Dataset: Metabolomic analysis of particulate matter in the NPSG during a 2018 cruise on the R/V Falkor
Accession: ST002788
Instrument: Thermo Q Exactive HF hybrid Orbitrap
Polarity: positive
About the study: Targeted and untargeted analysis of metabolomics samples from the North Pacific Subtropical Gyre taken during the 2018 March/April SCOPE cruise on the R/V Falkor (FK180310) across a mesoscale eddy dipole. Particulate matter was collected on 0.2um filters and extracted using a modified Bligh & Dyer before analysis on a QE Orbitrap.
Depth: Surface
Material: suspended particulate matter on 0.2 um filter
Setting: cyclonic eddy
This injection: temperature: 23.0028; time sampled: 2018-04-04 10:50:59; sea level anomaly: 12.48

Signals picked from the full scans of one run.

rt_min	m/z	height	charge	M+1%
19.92	334.865	2.9e5	-	-
19.93	530.814	8.7e5	-	-
19.93	332.901	6.0e5	-	-
19.99	292.908	4.5e6	-	-
19.99	464.844	1.9e6	1	18
19.99	228.934	6.3e5	-	-
19.99	359.881	4.9e5	-	-
19.99	360.877	4.6e5	-	-
19.99	129.333	2.9e5	-	-
20.01	398.872	1.8e6	1	17
20.01	374.857	7.0e5	-	-
20.02	83.061	1.5e6	-	-
20.04	292.876	4.5e5	-	-
20.10	60.045	2.0e6	-	-
20.13	74.097	1.3e6	-	-
20.17	570.810	8.0e5	-	-
20.19	78.956	4.4e5	-	-
20.19	676.774	3.4e5	-	-
20.20	504.837	4.1e5	-	-
20.23	130.958	2.1e6	-	-
20.24	480.821	3.5e5	-	-
20.27	123.041	2.3e6	-	-
20.30	74.097	1.2e6	-	-
20.32	97.992	4.4e5	-	-
20.33	414.850	4.3e5	-	-
20.35	62.061	2.0e6	-	-
20.41	65.020	3.0e5	-	-
20.44	123.041	2.2e6	-	-
20.48	608.802	3.9e5	-	-
20.50	60.045	2.1e6	-	-
20.51	144.927	1.1e7	-	-
20.51	250.892	4.5e6	-	-
20.53	184.920	1.7e6	-	-
20.53	312.892	8.2e5	-	-
20.53	268.902	4.0e5	-	-
20.53	881.790	3.0e5	-	-
20.54	334.874	1.5e6	-	-
20.54	228.910	3.8e5	-	-
20.56	146.926	8.1e5	-	-
20.56	502.838	6.6e5	-	-
20.56	754.785	3.3e5	-	-
20.57	128.576	4.2e5	-	-
20.57	224.912	4.0e5	-	-
20.58	797.807	3.1e5	-	-
20.60	290.884	4.0e6	1	3
20.60	670.804	5.0e5	-	-
20.60	794.804	4.5e5	-	-
20.60	252.890	3.9e5	-	-
20.62	356.856	2.3e6	-	-
20.62	396.849	1.7e6	-	-
20.62	462.820	1.1e6	-	-
20.62	542.857	9.6e5	-	-
20.62	564.839	8.5e5	1	13
20.62	418.857	8.4e5	-	-
20.62	648.822	6.7e5	-	-
20.62	440.840	6.5e5	-	-
20.62	808.799	4.9e5	-	-
20.63	78.956	1.2e6	-	-
20.64	816.786	4.7e5	-	-
20.64	692.785	3.2e5	-	-
20.66	622.359	3.4e5	-	-
20.66	652.764	3.1e5	-	-
20.67	396.874	8.1e5	-	-
20.67	732.804	6.6e5	-	-
20.67	710.822	5.5e5	-	-
20.67	626.839	5.1e5	-	-
20.67	640.834	3.2e5	-	-
20.67	830.780	3.1e5	-	-
20.69	630.783	3.1e5	-	-
20.70	480.857	8.4e5	-	-
20.75	524.821	4.2e5	-	-
20.78	62.061	1.6e6	-	-
20.82	62.061	1.4e6	-	-
20.84	568.785	6.7e5	-	-
20.84	724.817	5.7e5	-	-
20.85	502.814	6.6e5	-	-
20.85	662.816	2.9e5	-	-
20.90	693.816	3.5e5	-	-
20.90	546.796	3.4e5	-	-
20.90	674.749	3.0e5	-	-
20.94	572.806	3.4e5	-	-
21.00	105.043	2.0e6	-	-
21.01	466.887	5.7e5	-	-
21.01	586.821	5.3e5	-	-
21.03	696.853	4.0e5	-	-
21.07	687.802	7.3e5	-	-
21.07	766.808	5.7e5	-	-
21.07	799.780	2.9e5	-	-
21.09	790.323	4.8e5	-	-
21.09	509.850	4.1e5	-	-
21.10	764.739	1.3e6	-	-
21.10	667.794	6.0e5	-	-
21.10	770.814	4.3e5	-	-
21.13	129.333	4.1e5	-	-
21.15	677.814	4.3e5	-	-
21.15	839.798	2.9e5	-	-
21.16	358.893	2.7e6	-	-
21.16	60.045	1.8e6	-	-
21.16	791.794	1.0e6	-	-
21.16	553.814	5.9e5	-	-
21.18	842.803	2.8e6	-	-
21.18	571.850	7.1e5	-	-
21.18	466.842	5.1e5	-	-
21.18	793.765	4.3e5	-	-
21.18	298.923	4.1e5	-	-
21.18	678.777	3.8e5	-	-
21.19	742.757	1.0e6	-	-
21.21	488.842	3.5e5	-	-
21.25	354.895	1.9e6	-	-
21.25	812.305	6.2e5	-	-
21.25	779.834	5.5e5	-	-
21.25	823.295	4.6e5	-	-
21.26	486.839	9.7e6	-	-
21.26	800.812	8.4e6	-	-
21.26	592.829	4.6e6	1	8
21.26	420.867	2.7e6	-	-
21.26	718.802	7.6e5	-	-
21.26	770.314	6.7e5	-	-
21.26	398.885	6.4e5	-	-
21.26	802.782	5.9e5	-	-
21.26	550.870	5.1e5	-	-
21.26	740.783	4.6e5	-	-
21.26	644.340	4.5e5	-	-
21.26	762.766	4.3e5	-	-
21.26	718.834	4.2e5	-	-
21.26	788.790	3.5e5	-	-
21.26	802.818	3.0e5	-	-
21.26	704.808	2.9e5	-	-
21.28	884.795	3.6e6	-	-
21.28	236.922	1.3e6	-	-
21.28	342.898	4.6e5	-	-
21.28	711.757	3.6e5	-	-
21.28	572.808	2.9e5	-	-
21.31	106.972	7.8e5	-	-
21.32	276.914	1.3e6	-	-
21.32	865.286	4.3e5	-	-
21.32	755.817	3.9e5	-	-
21.32	426.869	3.7e5	-	-
21.32	90.977	3.6e5	-	-
21.32	706.841	3.1e5	-	-
21.34	314.903	4.2e6	-	-
21.34	528.856	4.9e5	-	-
21.34	850.790	4.7e5	-	-
21.34	835.757	3.1e5	-	-
21.35	402.882	1.7e7	1	5
21.35	129.957	4.9e6	-	-
21.35	853.794	2.1e6	-	-
21.35	873.804	1.1e6	-	-
21.35	623.829	1.0e6	-	-
21.35	826.739	9.9e5	-	-
21.35	302.905	8.0e5	-	-
21.35	697.322	3.6e5	-	-
21.35	497.856	3.5e5	-	-
21.35	689.775	3.1e5	-	-
21.35	790.823	2.8e5	-	-
21.37	168.946	5.1e7	-	-
21.37	296.918	1.9e7	1	5
21.37	464.883	1.3e7	1	7
21.37	822.794	3.3e6	1	14
21.37	769.812	3.0e6	-	-
21.37	862.813	2.0e6	-	-
21.37	601.847	1.8e6	1	9
21.37	782.776	1.6e6	1	11
21.37	707.812	1.3e6	-	-
21.37	612.838	1.3e6	-	-
21.37	581.838	1.1e6	-	-
21.37	447.850	1.0e6	1	46
21.37	843.305	9.0e5	2	60
21.37	759.323	8.9e5	2	58
21.37	801.314	8.6e5	2	125
21.37	579.865	7.1e5	-	-
21.37	634.820	6.8e5	-	-
21.37	499.828	6.4e5	-	-
21.37	528.887	6.1e5	-	-
21.37	855.767	6.0e5	-	-
21.37	728.322	5.7e5	-	-
21.37	550.838	5.2e5	-	-
21.37	819.790	5.0e5	-	-
21.37	519.838	4.9e5	-	-
21.37	686.331	4.8e5	2	80
21.37	682.826	4.6e5	-	-
21.37	812.805	4.5e5	-	-
21.37	748.332	4.4e5	-	-
21.37	613.340	3.8e5	-	-
21.37	870.703	2.8e5	-	-
21.38	380.900	1.5e7	-	-
21.38	610.866	7.3e6	1	9
21.38	208.939	7.1e6	-	-
21.38	694.848	6.9e6	1	11
21.38	252.928	6.5e6	-	-
21.38	778.830	4.7e6	-	-
21.38	358.918	4.4e6	-	-
21.38	592.803	3.1e6	1	8
21.38	442.901	3.1e6	1	6
21.38	130.958	2.7e6	-	-
21.38	105.043	2.6e6	1	6
21.38	760.794	1.7e6	-	-
21.38	527.887	1.1e6	-	-
21.38	864.783	1.0e6	-	-
21.38	549.869	9.7e5	-	-
21.38	698.766	8.5e5	-	-
21.38	104.009	8.3e5	-	-
21.38	709.784	4.9e5	-	-
21.38	700.766	3.6e5	-	-
21.38	102.975	2.8e5	-	-
21.40	632.848	1.2e7	1	9
21.40	424.864	1.2e7	1	5
21.40	716.830	1.1e7	1	13
21.40	570.847	8.8e6	-	-
21.40	654.830	7.4e6	1	10
21.40	738.812	4.6e6	1	14
21.40	676.811	4.5e6	-	-
21.40	614.812	3.7e6	1	8
21.40	636.794	3.5e6	1	7
21.40	658.775	3.2e6	1	9
21.40	674.839	3.1e6	1	15
21.40	663.848	1.9e6	1	19
21.40	780.802	1.6e6	1	17
21.40	804.758	1.5e6	-	-
21.40	844.775	1.1e6	-	-
21.40	749.803	1.0e6	-	-
21.40	209.973	6.9e5	-	-
21.40	603.820	6.7e5	-	-
21.40	605.793	6.7e5	-	-
21.40	408.869	4.5e5	-	-
21.40	824.765	4.1e5	-	-
21.40	572.851	4.1e5	-	-
21.40	746.798	3.3e5	-	-
21.40	517.865	3.3e5	-	-
21.41	128.954	4.2e8	-	-
21.41	234.918	1.1e8	1	2
21.41	274.910	8.8e7	1	2
21.41	340.882	4.4e7	1	4
21.41	380.875	2.7e7	1	4
21.41	446.846	1.8e7	-	-
21.41	486.865	1.2e7	1	7
21.41	552.811	8.7e6	-	-
21.41	508.847	6.0e6	-	-
21.41	530.831	3.9e6	1	8
21.41	698.794	2.8e6	1	12
21.41	727.821	2.8e6	-	-
21.41	811.803	2.5e6	-	-
21.41	643.839	2.0e6	1	15
21.41	747.830	2.0e6	1	18
21.41	720.776	1.9e6	-	-
21.41	665.821	1.1e6	-	-
21.41	833.785	8.3e5	-	-
21.41	251.944	7.9e5	-	-
21.41	656.802	7.7e5	-	-
21.41	717.332	7.2e5	-	-
21.41	675.341	6.3e5	-	-
21.41	539.847	6.2e5	-	-
21.41	729.794	6.1e5	-	-
21.41	771.784	5.3e5	-	-
21.41	487.844	5.0e5	-	-
21.41	583.810	4.7e5	-	-
21.41	633.349	4.3e5	-	-
21.41	751.775	4.0e5	-	-
21.41	735.808	4.0e5	-	-
21.41	886.765	3.9e5	-	-
21.43	318.900	2.7e7	1	4
21.43	526.883	1.5e7	-	-
21.43	548.865	1.2e7	-	-
21.43	685.830	2.9e6	-	-
21.43	705.839	1.9e6	-	-
21.43	789.822	1.8e6	-	-
21.43	696.820	1.6e6	-	-
21.43	831.813	1.4e6	-	-
21.43	621.857	1.4e6	1	17
21.43	559.856	8.0e5	-	-
21.43	854.295	6.1e5	2	60
21.43	404.887	5.7e5	-	-
21.43	706.341	4.8e5	-	-
21.43	382.904	4.6e5	-	-
21.43	885.296	4.6e5	-	-
21.43	866.759	4.0e5	-	-
21.43	781.305	3.9e5	2	74
21.43	655.331	3.4e5	-	-
21.43	815.747	3.2e5	-	-
21.43	622.359	2.9e5	2	83
21.43	602.349	2.9e5	-	-
21.44	212.936	6.9e6	-	-
21.44	274.936	4.2e6	-	-
21.44	758.821	3.7e6	-	-
21.44	169.980	1.5e6	-	-
21.44	541.820	8.8e5	-	-
21.44	82.027	8.1e5	-	-
21.44	169.949	7.8e5	-	-
21.44	875.776	6.7e5	-	-
21.44	645.811	5.9e5	-	-
21.44	236.933	5.5e5	-	-
21.44	739.313	5.2e5	2	120
21.44	625.790	4.4e5	-	-
21.44	863.815	3.1e5	-	-
21.45	94.546	4.3e5	-	-
21.45	211.952	4.1e5	-	-
21.47	728.823	4.3e5	-	-
21.48	105.043	2.2e6	-	-
21.48	561.829	4.3e5	-	-
21.48	861.781	3.7e5	-	-
21.48	792.294	3.0e5	-	-
21.48	591.358	3.0e5	2	60
21.50	62.982	5.2e7	-	-
21.50	64.016	2.5e7	1	3
21.50	381.904	8.3e5	-	-
21.50	317.916	7.6e5	-	-
21.50	105.988	5.8e5	-	-
21.50	170.950	5.6e5	-	-
21.50	357.908	4.8e5	-	-
21.50	832.314	4.2e5	-	-
21.50	129.333	3.6e5	-	-
21.51	590.856	1.4e6	1	13
21.51	813.776	6.3e5	-	-
21.51	777.799	3.8e5	-	-
21.51	423.880	3.2e5	-	-
21.51	127.970	2.9e5	-	-
21.53	94.046	2.5e6	-	-
21.54	128.118	9.1e6	1	5
21.54	155.129	8.4e5	-	-
